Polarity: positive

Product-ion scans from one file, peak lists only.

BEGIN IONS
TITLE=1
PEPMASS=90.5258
57.935 15
65.039 19
71.929 4
72.081 4
72.937 6
78.999 2
84.946 1
87.004 2
88.004 100
END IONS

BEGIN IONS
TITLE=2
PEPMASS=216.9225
69.897 2
80.948 100
90.977 28
END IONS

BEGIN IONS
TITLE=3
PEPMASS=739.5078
721.147 2
726.161 2
727.722 5
727.833 3
727.945 4
728.055 8
728.165 16
728.278 11
728.392 7
728.503 2
731.278 6
732.170 2
732.284 2
732.399 3
732.408 3
732.504 4
732.623 2
732.731 3
733.053 2
733.060 2
734.168 3
734.287 2
734.394 8
734.505 5
734.724 3
735.834 2
737.164 2
737.187 2
737.280 8
737.392 13
737.503 9
737.616 11
737.729 9
737.837 4
737.948 2
739.506 100
END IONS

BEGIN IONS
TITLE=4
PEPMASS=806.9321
672.571 1
701.377 1
748.744 2
780.046 3
799.184 3
799.307 2
801.433 3
801.674 2
802.050 2
803.047 2
804.554 5
804.682 3
805.052 9
805.185 3
806.931 100
END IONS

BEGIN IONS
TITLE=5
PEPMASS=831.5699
462.250 1
737.654 1
813.574 1
817.440 1
818.310 1
818.557 1
818.690 1
818.939 5
819.066 1
819.185 1
820.183 3
822.197 2
822.555 1
822.807 1
823.442 4
823.569 2
823.708 3
824.189 4
824.312 1
824.434 2
824.559 1
825.935 1
826.063 2
826.188 5
826.814 1
827.810 1
827.938 2
828.069 2
828.206 1
829.189 3
829.315 1
829.443 10
829.570 5
829.691 5
829.818 4
831.567 100
END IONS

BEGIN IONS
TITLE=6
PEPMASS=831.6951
413.201 1
481.312 1
807.057 1
818.435 4
818.691 3
818.812 2
818.936 5
819.064 4
819.183 1
819.310 4
819.571 1
821.566 4
822.688 1
823.322 1
823.446 2
823.568 1
823.688 3
823.703 2
823.818 2
823.927 2
825.807 1
825.938 3
826.063 3
826.195 3
826.441 2
827.817 2
828.071 1
829.191 5
829.316 6
829.440 8
829.568 7
829.693 3
829.819 3
831.694 100
END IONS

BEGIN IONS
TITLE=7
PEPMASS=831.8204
818.435 3
818.565 2
818.689 3
818.816 2
818.933 2
819.044 2
819.066 2
819.186 2
819.315 2
822.435 2
822.566 1
822.813 1
823.441 1
823.569 2
823.693 4
823.828 3
824.063 2
824.313 3
825.930 1
825.943 3
826.062 2
826.196 2
826.314 2
826.567 2
827.435 2
827.696 1
828.075 1
829.187 2
829.313 5
829.441 8
829.569 4
829.581 5
829.693 6
829.816 6
831.820 100
END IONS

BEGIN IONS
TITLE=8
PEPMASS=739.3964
724.386 2
726.054 2
727.833 4
727.945 5
728.057 9
728.168 8
728.278 7
728.390 9
728.615 3
729.727 4
731.169 4
731.277 4
732.063 5
732.287 5
732.395 3
732.503 5
732.619 4
732.833 2
732.947 3
733.277 3
734.387 3
734.500 3
734.506 3
734.615 6
734.726 4
737.158 2
737.281 10
737.394 5
737.404 5
737.505 9
737.614 6
737.623 4
737.727 9
737.841 3
737.847 3
739.394 100
END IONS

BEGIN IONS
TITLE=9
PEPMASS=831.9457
413.200 1
462.256 1
481.313 1
804.060 2
815.439 1
816.435 2
817.307 2
818.684 2
818.811 5
818.935 4
819.063 2
819.191 3
822.694 1
823.433 2
823.566 8
823.692 2
823.821 5
823.943 5
824.192 4
824.429 3
825.941 4
826.072 4
826.198 3
826.441 3
827.186 7
827.939 2
829.193 12
829.318 1
829.441 12
829.568 11
829.824 7
831.947 100
END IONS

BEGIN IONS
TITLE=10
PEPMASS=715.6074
470.299 3
481.312 4
499.326 4
580.383 3
627.417 2
639.364 2
671.390 2
691.486 3
691.593 4
691.818 8
691.933 6
692.043 8
692.154 7
702.607 4
702.827 4
702.937 4
704.155 5
704.270 5
705.098 4
707.162 4
707.489 10
707.600 6
708.826 3
709.157 12
710.498 3
710.714 7
710.827 4
711.489 9
711.605 9
713.378 10
713.495 22
713.606 17
713.713 31
713.829 14
713.942 15
715.607 100
END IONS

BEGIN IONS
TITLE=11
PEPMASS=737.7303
481.314 1
499.325 1
724.502 2
725.720 1
725.943 1
726.061 3
726.166 7
726.278 10
726.390 13
726.501 12
726.615 8
726.724 8
726.838 4
726.948 1
729.388 3
729.506 3
730.274 2
730.832 1
730.945 1
731.055 2
732.280 2
732.397 2
732.496 1
732.601 2
732.720 4
732.836 5
732.945 3
735.393 5
735.506 8
735.615 9
735.728 12
735.840 11
735.950 7
736.062 6
736.175 3
737.730 100
END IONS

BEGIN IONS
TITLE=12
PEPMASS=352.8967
50.009 9
73.003 7
100.876 7
120.003 40
177.025 100
191.040 10
194.033 8
195.087 31
195.099 44
342.988 7
END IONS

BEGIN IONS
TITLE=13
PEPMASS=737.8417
499.323 2
598.386 2
724.502 2
724.618 2
725.944 8
726.055 4
726.166 9
726.278 15
726.388 17
726.501 24
726.613 12
726.723 8
726.836 6
729.391 6
729.843 2
730.729 2
731.058 3
731.173 2
731.282 5
731.392 3
731.949 4
732.624 2
732.825 3
732.843 3
733.396 3
734.045 2
735.386 3
735.503 13
735.614 18
735.727 15
735.838 17
735.938 5
735.951 8
736.063 7
736.173 4
737.841 100
END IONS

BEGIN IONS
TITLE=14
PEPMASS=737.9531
499.322 4
522.642 3
598.391 3
721.378 3
722.490 6
723.052 3
723.274 3
724.828 7
726.057 3
726.166 16
726.279 14
726.391 21
726.500 29
726.615 25
726.726 8
726.821 12
728.047 3
729.502 3
731.174 9
731.390 10
732.621 3
732.727 8
732.832 3
732.939 7
733.172 3
733.836 5
734.515 3
735.392 9
735.503 15
735.617 23
735.727 20
735.840 26
735.950 7
736.068 10
736.177 12
737.954 100
END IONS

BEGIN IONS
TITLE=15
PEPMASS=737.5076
481.311 2
499.323 2
724.616 2
725.723 2
726.055 6
726.166 9
726.280 12
726.391 14
726.502 13
726.612 7
726.726 7
726.836 7
726.951 3
729.390 3
729.516 3
730.838 2
731.063 2
731.166 3
731.283 2
731.393 7
732.498 2
732.621 3
732.721 5
732.842 3
732.951 5
733.162 2
734.062 2
734.164 2
734.282 2
734.394 10
735.504 10
735.617 15
735.731 14
735.840 13
735.951 10
737.506 100
END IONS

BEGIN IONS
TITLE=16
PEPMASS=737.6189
499.323 2
521.972 2
715.383 2
721.365 2
724.382 2
724.834 2
725.835 4
726.058 2
726.168 5
726.278 10
726.388 9
726.503 12
726.614 9
726.725 4
729.391 3
729.500 2
729.611 3
730.715 1
731.171 4
731.389 2
732.396 2
732.510 1
732.609 3
732.625 2
732.727 3
732.842 2
733.064 2
734.281 3
735.415 1
735.503 7
735.616 14
735.728 13
735.839 11
735.951 7
736.062 5
737.618 100
END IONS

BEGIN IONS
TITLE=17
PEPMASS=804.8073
778.043 1
778.166 2
778.299 2
778.420 1
791.422 2
791.550 1
792.173 1
794.173 2
795.167 2
795.672 1
796.061 2
797.550 1
797.672 2
797.804 1
799.178 1
799.435 2
800.679 1
800.923 2
801.178 1
802.426 1
802.554 8
802.677 8
802.807 4
802.929 5
804.805 100
END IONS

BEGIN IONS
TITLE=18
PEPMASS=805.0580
470.300 1
733.146 1
745.760 1
745.914 2
778.047 4
778.170 1
778.296 2
778.423 1
791.552 3
791.682 2
791.926 3
793.921 1
795.927 3
796.181 3
797.052 1
797.427 2
797.671 1
797.807 3
799.307 1
799.435 2
800.673 2
801.176 2
802.554 8
802.681 9
802.804 7
802.932 5
805.058 100
END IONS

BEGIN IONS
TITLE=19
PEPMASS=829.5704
715.393 1
816.430 1
816.565 3
816.689 1
816.824 3
816.945 4
817.063 1
817.081 1
817.207 2
817.317 1
818.813 1
820.565 1
820.691 1
821.591 1
822.081 1
822.310 1
822.440 2
822.568 2
823.816 1
824.066 2
824.193 3
824.322 2
824.428 1
824.445 2
824.573 1
825.688 2
825.822 1
825.946 1
827.191 1
827.313 3
827.444 9
827.569 9
827.679 1
827.695 3
827.820 2
829.568 100
END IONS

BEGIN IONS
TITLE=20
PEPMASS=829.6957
413.201 1
499.320 1
598.388 1
814.938 1
816.434 2
816.561 2
816.689 5
816.812 3
816.936 3
816.953 2
817.063 3
817.190 1
818.181 1
820.570 1
822.188 1
822.316 1
822.563 1
823.933 2
824.062 2
824.196 1
824.314 2
824.451 1
825.441 1
826.198 1
827.203 1
827.314 4
827.443 2
827.463 4
827.576 7
827.695 2
827.816 6
827.927 1
827.944 2
828.193 1
829.694 100
END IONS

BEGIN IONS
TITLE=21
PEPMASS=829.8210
413.201 1
499.323 1
816.446 5
816.563 1
816.586 1
816.692 1
816.810 7
816.936 4
817.063 3
817.080 2
817.190 5
817.688 1
818.314 1
820.439 4
820.803 1
822.308 1
822.442 2
822.562 1
822.574 2
822.695 2
822.820 2
824.073 2
824.178 1
824.190 2
824.315 2
824.443 3
825.329 1
825.944 2
827.193 6
827.315 8
827.444 10
827.569 7
827.694 5
827.820 5
829.821 100
END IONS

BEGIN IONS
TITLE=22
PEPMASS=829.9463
499.321 1
598.388 1
816.435 6
816.561 2
816.686 6
816.811 7
816.936 5
817.065 4
817.185 3
817.201 3
821.435 3
822.184 2
822.313 1
822.434 2
822.558 2
823.958 2
824.065 2
824.194 4
824.300 2
824.318 2
824.438 3
824.577 1
825.442 2
825.813 2
827.062 1
827.182 3
827.315 11
827.439 8
827.567 7
827.580 3
827.691 8
827.820 4
827.949 2
828.069 1
829.945 100
END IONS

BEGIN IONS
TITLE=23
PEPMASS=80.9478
53.039 40
64.400 19
67.738 19
70.286 100
70.811 55
END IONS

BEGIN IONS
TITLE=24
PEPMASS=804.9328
470.301 2
499.323 1
777.920 2
778.042 5
778.291 1
790.429 1
790.800 1
791.927 2
795.678 1
795.805 1
795.935 1
796.180 1
798.051 1
798.183 1
800.677 1
801.305 1
802.429 3
802.553 3
802.678 3
802.804 10
802.932 6
803.180 3
804.931 100
END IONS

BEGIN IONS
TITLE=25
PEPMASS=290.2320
141.003 31
194.117 100
195.070 33
195.137 46
196.090 30
270.073 21
END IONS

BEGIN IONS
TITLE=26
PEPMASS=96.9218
69.034 100
70.948 8
71.044 24
74.898 8
87.893 8
END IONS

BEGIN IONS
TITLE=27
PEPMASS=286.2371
129.010 12
139.006 100
154.121 4
174.961 47
194.118 39
195.137 27
195.174 4
196.091 8
268.831 4
269.154 3
END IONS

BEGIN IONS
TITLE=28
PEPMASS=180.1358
55.907 24
76.970 25
107.085 30
110.958 27
121.101 41
137.893 26
137.987 70
152.070 28
180.136 100
END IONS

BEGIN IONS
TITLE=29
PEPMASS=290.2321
66.066 7
69.074 100
95.048 9
194.117 52
195.071 9
195.103 11
195.138 32
195.174 7
196.090 10
196.173 7
END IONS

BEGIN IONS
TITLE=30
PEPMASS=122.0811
68.824 18
69.791 100
87.193 17
119.317 17
END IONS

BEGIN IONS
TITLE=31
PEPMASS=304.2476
56.893 3
58.914 4
62.095 2
81.070 3
83.937 4
128.087 5
180.888 10
193.802 4
194.118 57
194.162 7
195.103 13
195.138 55
195.175 4
195.892 3
196.091 15
208.883 71
215.901 4
226.893 100
280.867 45
END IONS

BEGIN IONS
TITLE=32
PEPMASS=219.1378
67.054 17
69.070 6
79.054 15
81.070 21
91.054 9
93.070 21
95.086 19
97.065 6
105.070 17
107.086 19
117.070 18
119.086 20
121.065 9
121.101 33
123.080 14
131.085 15
133.101 7
135.081 35
135.117 7
141.070 5
145.102 8
147.117 5
149.097 7
159.080 7
159.117 18
161.133 7
173.133 23
175.148 9
183.117 21
191.143 4
194.118 29
195.103 9
201.128 45
201.164 8
203.143 100
219.141 65
END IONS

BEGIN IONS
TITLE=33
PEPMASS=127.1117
53.939 24
55.935 100
56.943 24
59.931 78
65.984 6
71.929 99
72.937 78
77.876 5
90.948 13
99.953 7
108.958 23
END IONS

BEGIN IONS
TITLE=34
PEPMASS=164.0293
62.982 82
69.963 33
120.003 100
164.029 55
END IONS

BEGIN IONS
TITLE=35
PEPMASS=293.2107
57.070 16
67.054 22
69.070 10
71.049 21
79.054 14
81.034 14
81.070 41
85.065 24
91.054 8
93.070 19
95.049 85
95.086 33
99.044 39
105.070 11
107.049 18
107.086 12
109.065 28
109.101 15
113.060 8
119.086 12
121.102 9
123.081 18
123.117 8
131.085 8
133.101 12
137.096 10
149.096 8
151.075 28
179.143 21
194.118 12
195.103 13
195.138 29
195.175 51
235.168 15
275.200 48
293.207 100
END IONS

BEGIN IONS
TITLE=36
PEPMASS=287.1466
69.070 8
81.070 2
84.081 2
86.096 4
95.085 1
112.075 7
115.054 4
116.057 4
135.044 17
136.047 17
139.006 13
143.049 6
144.052 7
171.044 5
172.047 8
173.059 2
174.063 6
174.961 7
194.117 2
195.118 3
195.138 7
195.174 18
201.055 40
202.058 94
208.882 2
226.893 1
264.873 2
282.883 1
287.146 100
END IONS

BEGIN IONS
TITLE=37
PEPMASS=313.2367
55.055 9
57.034 14
57.070 36
67.054 30
69.070 34
71.049 15
71.086 27
79.054 22
81.033 17
81.070 54
83.086 27
85.065 16
91.054 15
93.070 31
95.086 65
97.065 16
97.101 15
99.080 14
107.085 23
109.101 23
119.086 14
121.101 22
133.101 8
135.117 13
157.122 15
194.118 23
195.103 8
195.138 30
195.175 20
207.138 16
225.148 24
277.217 27
279.232 100
295.227 28
308.900 15
313.235 64
END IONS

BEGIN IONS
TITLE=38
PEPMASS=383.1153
71.043 10
123.023 5
195.087 10
203.053 100
211.814 5
360.061 5
END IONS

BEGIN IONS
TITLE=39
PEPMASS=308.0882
59.032 100
61.011 35
75.026 38
77.005 2
77.042 79
79.021 14
93.037 27
95.032 3
116.907 2
134.105 2
151.035 4
171.041 5
192.864 2
194.117 12
195.104 5
195.138 19
196.091 3
243.026 2
244.205 5
259.144 2
267.063 3
268.982 2
272.198 3
285.073 87
290.211 6
303.081 3
END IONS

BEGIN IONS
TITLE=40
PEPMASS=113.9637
72.937 100
73.047 2
90.948 21
113.964 6
END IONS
